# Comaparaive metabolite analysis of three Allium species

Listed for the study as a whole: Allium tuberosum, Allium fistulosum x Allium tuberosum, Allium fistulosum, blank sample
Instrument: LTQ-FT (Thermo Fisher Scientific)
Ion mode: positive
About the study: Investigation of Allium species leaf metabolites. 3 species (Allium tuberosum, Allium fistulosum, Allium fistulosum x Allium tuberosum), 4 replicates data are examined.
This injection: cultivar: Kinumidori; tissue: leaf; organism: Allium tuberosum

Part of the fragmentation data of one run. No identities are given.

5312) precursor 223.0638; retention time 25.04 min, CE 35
m/z 207.029:100  208.959:7

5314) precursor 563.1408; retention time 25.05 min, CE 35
m/z 311.145:26  324.016:40  325.041:22  329.204:84  353.076:22  400.341:17  421.193:16  439.084:28  470.974:43  475.157:23  501.182:16  517.340:16  519.309:56  531.456:47  532.389:20  533.859:100  534.797:25  545.134:59

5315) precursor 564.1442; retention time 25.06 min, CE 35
m/z 247.050:33  329.173:100  353.036:26  434.250:18  439.002:28  462.349:33  471.936:46  477.005:20  503.287:21  519.174:38  520.088:18  534.360:60  542.621:41  544.283:21  545.207:31  546.208:20  552.524:21  554.455:24

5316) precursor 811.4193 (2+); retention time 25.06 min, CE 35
m/z 666.117:11  680.104:45  681.039:9  722.668:15  727.753:5  736.635:100  737.556:16  788.094:18  789.028:4  793.188:6  802.151:4  994.489:4  1065.513:7  1066.574:4  1164.533:16  1165.563:10  1221.567:6  1222.619:4

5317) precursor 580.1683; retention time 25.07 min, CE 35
m/z 195.116:13  335.329:13  367.279:100  368.236:21  418.330:20  432.336:6  436.108:6  448.283:11  515.918:55  535.124:18  547.362:47  548.279:18  550.292:59  551.244:15  561.304:17  562.273:15  570.381:38  571.432:8

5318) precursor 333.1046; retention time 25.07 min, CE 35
m/z 188.131:20  189.042:16  260.289:9  272.993:12  287.190:33  289.081:41  290.084:10  291.870:16  301.152:11  305.065:70  307.684:49  314.344:23  315.104:66  317.174:51  318.103:100  322.999:19  324.084:11  325.670:13

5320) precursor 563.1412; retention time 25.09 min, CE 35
m/z 247.121:23  311.183:22  324.258:17  329.091:100  341.167:14  353.031:18  401.001:14  421.208:11  439.060:28  471.666:11  477.427:24  519.244:27  533.113:17  534.048:42  534.966:26  536.406:11  544.201:34  545.135:48

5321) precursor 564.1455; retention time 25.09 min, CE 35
m/z 247.146:19  311.243:17  329.132:100  353.062:11  371.046:13  395.062:10  401.127:9  421.134:21  438.952:23  462.028:19  471.439:9  477.965:9  519.060:35  534.108:27  534.856:17  542.812:19  545.219:35  546.046:14

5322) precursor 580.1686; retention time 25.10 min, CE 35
m/z 195.057:9  335.335:12  338.349:7  367.228:100  368.339:29  418.433:7  515.498:9  516.110:23  535.131:11  536.152:8  547.256:31  548.320:18  549.688:5  550.439:44  551.388:5  561.323:8  562.243:7  570.422:41

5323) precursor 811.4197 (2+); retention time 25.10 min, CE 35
m/z 665.885:7  666.556:6  680.075:52  680.918:8  722.647:15  736.601:100  737.403:16  787.894:12  788.717:15  793.110:6  793.987:6  801.716:6  1065.593:8  1164.535:18  1165.563:10  1166.612:4  1221.537:5  1222.578:5

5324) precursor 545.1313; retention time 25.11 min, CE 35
m/z 177.094:100  215.092:6  294.935:4  295.967:4  311.199:5  340.962:4  353.153:5  369.124:3  393.134:4  394.085:4  415.042:3  432.438:3  459.234:4  461.063:7  499.229:3  501.289:6  526.312:10  527.180:8

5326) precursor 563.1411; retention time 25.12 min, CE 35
m/z 247.109:58  290.968:23  311.237:23  324.165:23  329.091:91  353.125:25  438.432:28  462.133:25  471.083:21  475.054:29  482.778:22  531.610:37  532.664:29  534.106:100  535.116:22  544.238:45  545.131:74  553.919:26

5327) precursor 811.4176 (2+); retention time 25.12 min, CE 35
m/z 665.904:9  666.636:7  680.134:48  681.060:8  722.384:6  723.150:10  736.608:100  737.650:17  787.842:9  788.575:10  793.139:8  801.778:7  994.468:5  1065.532:6  1066.616:5  1164.580:14  1165.588:8  1221.728:5

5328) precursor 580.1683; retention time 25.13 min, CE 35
m/z 194.987:14  307.316:7  308.270:5  335.232:9  367.198:100  368.234:21  398.328:4  418.176:5  449.136:4  515.987:16  535.191:14  547.233:31  548.176:16  550.391:59  551.467:9  561.297:9  562.226:11  570.515:45

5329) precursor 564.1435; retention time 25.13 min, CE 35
m/z 247.136:22  329.165:100  330.093:14  353.034:20  421.115:28  438.995:18  462.310:14  465.679:14  471.983:37  477.246:17  519.115:20  534.367:31  535.250:20  536.688:17  542.610:14  544.844:23  545.514:21  546.357:22

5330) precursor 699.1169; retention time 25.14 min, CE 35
m/z 375.261:15  455.104:20  473.176:17  481.261:18  487.379:24  512.247:21  536.151:16  553.698:23  558.766:100  657.295:19  658.170:28  662.188:16  662.818:15  671.809:15  680.708:32  681.417:44  682.166:39  682.928:59

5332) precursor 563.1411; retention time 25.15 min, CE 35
m/z 247.047:32  324.149:18  329.216:79  353.199:19  400.317:14  401.179:14  439.244:22  501.965:19  513.677:15  519.218:26  533.681:100  534.549:52  541.724:16  543.958:14  544.966:48  546.998:15  549.245:22  554.107:16

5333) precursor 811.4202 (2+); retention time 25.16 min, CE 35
m/z 665.818:7  666.571:7  680.107:49  680.981:8  722.411:8  723.090:10  736.597:100  737.459:20  787.897:9  788.607:12  793.662:8  801.663:6  1065.500:8  1066.521:4  1164.591:15  1165.656:9  1221.551:5  1222.688:4

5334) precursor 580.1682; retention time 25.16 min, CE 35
m/z 195.124:17  335.369:9  367.303:100  368.341:21  397.249:6  448.410:7  501.000:6  516.085:9  535.290:14  547.225:34  548.212:16  550.302:48  550.906:22  557.395:5  561.190:11  562.236:6  570.279:29  571.084:15

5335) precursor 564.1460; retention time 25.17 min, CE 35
m/z 247.039:23  298.211:21  329.182:99  330.115:32  395.070:21  421.088:21  427.221:33  439.218:23  458.126:18  471.706:91  477.079:41  519.338:43  534.580:100  542.435:72  545.016:72  546.081:44  547.483:22  552.468:23

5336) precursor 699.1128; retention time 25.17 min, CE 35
m/z 450.205:29  473.075:35  509.210:22  518.440:20  559.224:82  559.987:18  576.735:30  577.739:28  609.540:38  631.559:18  658.041:34  660.131:30  663.159:25  665.898:46  670.305:22  680.249:100  681.347:79  682.491:75

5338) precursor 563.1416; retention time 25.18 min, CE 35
m/z 246.893:20  324.149:20  325.158:21  329.150:40  353.193:17  399.957:14  400.823:16  421.211:16  439.167:42  519.085:26  527.211:15  530.209:13  531.839:18  533.414:100  534.567:50  544.290:18  545.033:56  549.203:17

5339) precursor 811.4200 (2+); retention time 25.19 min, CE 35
m/z 666.090:13  680.131:57  681.048:8  722.396:7  723.083:10  727.722:4  736.603:100  737.467:19  788.150:20  793.387:5  794.122:4  801.740:7  994.568:5  1065.504:8  1164.554:18  1165.628:11  1221.594:8  1222.549:5

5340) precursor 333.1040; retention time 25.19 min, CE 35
m/z 187.794:10  189.105:16  249.012:27  275.177:13  277.146:12  287.140:39  289.182:31  291.788:16  300.143:17  303.200:25  304.029:28  305.031:37  307.018:12  308.011:11  310.266:14  315.369:31  317.039:28  317.939:100

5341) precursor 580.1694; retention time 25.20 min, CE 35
m/z 195.200:15  331.124:6  335.297:14  367.342:100  368.318:37  414.035:5  418.368:8  448.270:6  516.038:7  535.208:16  536.363:8  547.264:37  548.273:20  550.221:56  551.046:18  561.206:8  562.126:11  570.499:42

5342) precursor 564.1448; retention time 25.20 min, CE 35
m/z 247.156:33  329.119:100  401.483:20  421.091:22  427.096:29  434.129:29  439.092:18  462.424:50  471.800:56  513.921:18  519.316:33  534.341:84  537.009:23  542.523:48  545.287:44  546.138:27  547.250:18  552.578:35

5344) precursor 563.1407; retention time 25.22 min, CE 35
m/z 247.223:26  311.206:22  324.165:53  329.098:100  353.088:25  400.305:18  420.962:23  439.088:22  475.122:50  505.609:22  506.554:20  518.154:27  519.305:25  533.589:73  534.347:51  544.298:34  545.233:51  547.364:22

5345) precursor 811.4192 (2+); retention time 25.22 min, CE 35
m/z 666.066:12  680.090:44  681.013:8  722.688:12  736.633:100  737.546:14  787.852:9  788.568:13  793.251:8  794.184:4  801.672:6  1065.476:7  1066.511:4  1164.625:16  1165.603:8  1166.597:3  1221.609:6  1222.626:3

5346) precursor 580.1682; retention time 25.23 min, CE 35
m/z 177.130:10  195.052:12  335.303:6  356.999:5  367.261:100  368.282:17  515.986:9  535.244:23  536.189:8  543.824:6  547.251:40  548.186:24  549.807:7  550.493:63  551.393:8  561.265:13  562.181:6  570.479:42

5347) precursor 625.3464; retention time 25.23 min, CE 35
m/z 195.208:3  381.325:12  395.248:13  413.331:43  414.385:4  415.272:5  448.138:5  450.224:3  463.208:5  543.913:3  581.468:7  588.830:5  593.296:14  607.213:100  608.219:12  610.969:9  615.462:20  616.809:7

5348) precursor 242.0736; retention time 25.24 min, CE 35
m/z 116.073:8  120.909:6  147.175:14  152.104:9  173.131:6  178.219:5  196.040:20  197.794:30  201.028:41  204.077:16  208.049:9  213.130:11  214.023:44  214.757:6  219.001:8  224.228:100  230.287:12  235.006:6

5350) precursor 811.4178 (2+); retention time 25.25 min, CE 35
m/z 666.172:10  667.022:4  679.897:25  680.591:28  722.694:12  736.580:100  737.591:17  787.876:9  788.757:10  793.228:7  801.755:7  994.493:5  1065.495:6  1066.608:5  1164.481:15  1165.539:11  1221.633:5  1222.601:4

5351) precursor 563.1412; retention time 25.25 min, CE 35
m/z 247.104:28  311.171:20  329.145:100  353.088:33  371.104:19  421.059:29  439.248:21  475.369:50  503.096:19  506.117:18  519.242:40  533.567:59  534.376:34  535.189:20  544.276:22  545.217:44  546.990:15  549.377:26

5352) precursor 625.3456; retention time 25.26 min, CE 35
m/z 195.064:3  381.149:11  395.171:15  413.333:35  415.350:6  450.339:3  462.364:3  581.176:5  593.509:10  596.892:4  599.542:3  607.260:100  608.349:14  609.697:3  612.322:5  615.266:5  615.908:3  616.833:6

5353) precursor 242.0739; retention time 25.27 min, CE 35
m/z 157.175:12  167.903:15  171.925:11  185.174:9  196.127:34  197.118:22  198.164:11  199.228:18  200.033:8  200.997:43  204.090:38  205.028:7  206.145:25  214.107:35  221.867:32  223.963:100  225.017:10  233.151:16

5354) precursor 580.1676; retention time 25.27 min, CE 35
m/z 177.138:7  195.147:15  335.211:16  367.256:100  368.283:20  418.218:7  493.118:6  515.965:6  535.177:36  536.283:11  547.279:40  548.291:18  549.811:16  550.482:73  561.387:11  562.188:15  570.536:40  571.467:7

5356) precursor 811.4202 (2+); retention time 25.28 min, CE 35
m/z 666.093:15  679.867:35  680.606:41  722.597:19  727.624:6  736.441:100  737.115:64  787.833:16  788.586:16  793.156:9  794.014:8  801.813:11  994.431:7  1065.555:8  1164.515:22  1165.501:12  1221.610:8  1222.623:8

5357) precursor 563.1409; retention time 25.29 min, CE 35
m/z 247.112:26  311.023:19  324.258:23  329.171:100  353.085:17  400.302:21  421.070:16  432.993:17  439.155:25  501.959:22  519.152:22  531.721:17  533.567:81  534.370:21  540.340:20  544.112:23  545.145:42  553.476:21

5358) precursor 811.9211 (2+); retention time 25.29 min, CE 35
m/z 666.453:16  680.242:55  681.042:24  723.085:17  728.218:6  736.800:100  737.438:42  738.116:13  788.419:21  789.177:6  793.683:14  794.501:5  802.155:9  1066.521:9  1164.649:13  1165.551:20  1166.542:7  1222.586:10

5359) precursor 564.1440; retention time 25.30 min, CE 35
m/z 247.044:36  311.211:21  329.031:100  330.125:31  439.092:33  461.863:20  462.515:23  465.962:19  472.183:35  519.046:28  534.239:47  534.864:31  536.886:27  541.996:21  542.806:39  545.140:81  546.115:35  547.432:21

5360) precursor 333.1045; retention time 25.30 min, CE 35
m/z 188.092:21  248.987:94  259.223:17  277.053:33  287.127:61  289.281:20  303.001:66  304.050:29  305.127:41  305.979:18  307.975:34  314.288:17  315.022:88  317.216:24  318.009:100  323.689:32  325.905:17  330.957:17

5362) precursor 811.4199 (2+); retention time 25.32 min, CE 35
m/z 665.765:6  666.584:8  680.116:49  680.939:6  722.674:13  736.640:100  737.493:23  787.871:12  788.587:13  793.203:8  794.103:5  801.774:5  1065.533:7  1164.583:14  1165.585:10  1166.604:4  1221.612:6  1222.549:5

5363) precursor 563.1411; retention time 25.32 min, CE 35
m/z 247.097:33  329.055:100  439.100:30  441.264:17  475.263:25  475.997:27  502.044:16  518.485:23  519.304:24  531.623:20  533.192:24  534.149:72  535.018:17  536.724:18  542.454:20  544.287:19  545.158:44  549.072:27

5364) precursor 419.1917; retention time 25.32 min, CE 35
m/z 270.194:29  281.087:11  288.176:100  295.233:10  327.081:8  330.272:8  344.703:12  359.101:20  375.923:25  386.309:25  397.836:8  401.116:36  402.385:18  403.250:58  404.028:13  404.994:26  408.149:15  417.130:9

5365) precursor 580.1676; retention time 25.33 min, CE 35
m/z 177.069:10  195.181:13  335.234:14  367.272:100  368.302:17  448.068:8  515.905:9  535.164:47  536.324:10  547.363:41  548.235:16  550.312:66  551.157:24  557.759:7  561.306:11  562.179:11  570.457:36  571.531:7

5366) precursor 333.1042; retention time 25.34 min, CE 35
m/z 187.946:11  193.903:9  227.225:9  248.964:91  252.085:11  269.225:10  274.896:10  276.201:9  287.036:46  289.024:23  299.885:19  303.087:35  304.146:20  305.168:12  308.019:36  314.700:48  317.054:25  318.029:100

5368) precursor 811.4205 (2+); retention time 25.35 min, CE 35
m/z 665.850:8  666.566:7  680.099:49  681.035:6  722.612:14  727.679:3  736.611:100  737.517:16  788.148:17  793.135:5  793.793:4  801.674:4  1065.537:8  1066.563:3  1164.530:16  1165.510:10  1221.588:7  1222.536:5

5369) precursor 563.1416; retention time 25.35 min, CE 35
m/z 247.035:18  329.056:100  353.181:21  370.955:13  400.334:14  420.984:14  439.099:13  441.266:16  461.934:13  502.077:18  518.446:11  519.303:19  533.568:65  534.386:58  542.607:31  544.094:21  545.127:54  553.552:22

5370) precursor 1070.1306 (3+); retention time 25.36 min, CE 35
m/z 1000.286:9  1009.510:8  1026.492:15  1032.436:100  1054.957:14  1218.596:8  1303.659:9  1357.776:18  1409.116:24  1416.080:12  1442.683:11  1443.290:17  1451.328:12  1465.123:20  1465.781:70  1499.293:12  1500.011:8  1547.940:33

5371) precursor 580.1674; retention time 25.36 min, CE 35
m/z 195.116:15  335.250:10  367.200:100  368.287:17  397.097:4  418.166:6  493.100:5  514.756:4  535.160:34  536.299:7  547.259:36  548.198:15  550.218:51  551.091:18  557.559:7  561.206:12  562.207:11  570.564:48

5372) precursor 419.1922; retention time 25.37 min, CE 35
m/z 145.126:9  245.173:11  264.855:11  282.983:12  288.249:100  299.027:19  303.076:21  316.674:18  335.153:16  347.342:14  359.020:22  373.296:26  378.294:33  388.203:9  391.417:12  401.308:36  403.303:63  404.252:20

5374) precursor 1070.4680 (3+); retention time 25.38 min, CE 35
m/z 999.638:10  1009.005:12  1023.277:14  1026.649:11  1032.746:86  1055.380:19  1357.964:14  1408.814:10  1409.436:20  1416.546:11  1442.684:13  1443.381:23  1444.107:10  1451.864:21  1465.862:100  1466.636:15  1500.219:11  1548.622:29

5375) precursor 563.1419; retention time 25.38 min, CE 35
m/z 311.147:24  329.157:100  353.160:17  400.303:29  401.170:20  439.001:35  441.276:18  471.431:22  475.266:19  516.979:19  519.233:40  531.207:20  533.656:92  534.816:29  542.508:30  544.339:25  545.138:81  549.274:39

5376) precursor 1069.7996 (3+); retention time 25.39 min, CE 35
m/z 944.094:8  977.361:8  999.773:12  1008.783:17  1026.136:22  1032.280:67  1054.565:22  1357.547:15  1408.671:22  1415.411:11  1433.925:13  1442.882:24  1451.083:17  1456.120:15  1465.216:100  1499.480:18  1538.649:10  1547.748:26

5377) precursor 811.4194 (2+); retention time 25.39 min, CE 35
m/z 665.863:11  666.496:15  680.084:79  680.984:14  722.650:23  728.041:7  736.320:96  737.045:100  787.844:19  788.470:18  793.258:11  794.123:8  1065.513:11  1066.539:7  1164.548:24  1165.548:20  1221.574:10  1222.568:7

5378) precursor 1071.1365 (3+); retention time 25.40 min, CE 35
m/z 1023.587:8  1027.124:20  1032.518:9  1033.182:100  1055.612:15  1358.839:13  1409.367:10  1410.095:10  1410.743:12  1416.973:9  1443.366:16  1444.167:23  1452.773:13  1465.943:39  1466.855:91  1500.485:9  1548.876:16  1549.681:21

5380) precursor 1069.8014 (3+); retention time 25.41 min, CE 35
m/z 977.254:10  1022.884:8  1032.470:78  1054.967:8  1218.879:12  1303.831:8  1357.816:20  1408.983:31  1416.002:8  1443.048:22  1451.802:28  1456.449:11  1465.022:17  1465.714:100  1499.399:9  1500.233:10  1547.906:28  1548.654:19

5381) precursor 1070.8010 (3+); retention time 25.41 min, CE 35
m/z 962.726:9  1009.173:12  1023.390:22  1027.079:27  1032.844:100  1033.618:11  1036.583:9  1055.249:14  1219.504:10  1409.332:22  1410.084:19  1416.712:12  1443.917:37  1451.734:9  1452.575:22  1465.897:65  1466.717:72  1548.852:38

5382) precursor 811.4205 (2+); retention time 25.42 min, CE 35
m/z 666.025:20  680.094:73  680.993:17  722.677:20  723.516:5  727.994:6  736.312:89  737.049:100  788.149:37  789.119:7  793.608:14  801.707:9  1065.474:11  1066.489:7  1164.588:27  1165.661:14  1221.626:11  1222.588:7

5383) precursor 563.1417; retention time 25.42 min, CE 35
m/z 324.176:28  325.081:29  329.140:97  353.167:31  371.105:25  400.734:52  474.734:30  475.544:45  502.065:36  519.206:40  533.420:100  534.155:99  535.061:47  544.517:57  545.201:73  549.009:61  549.793:25  553.931:37
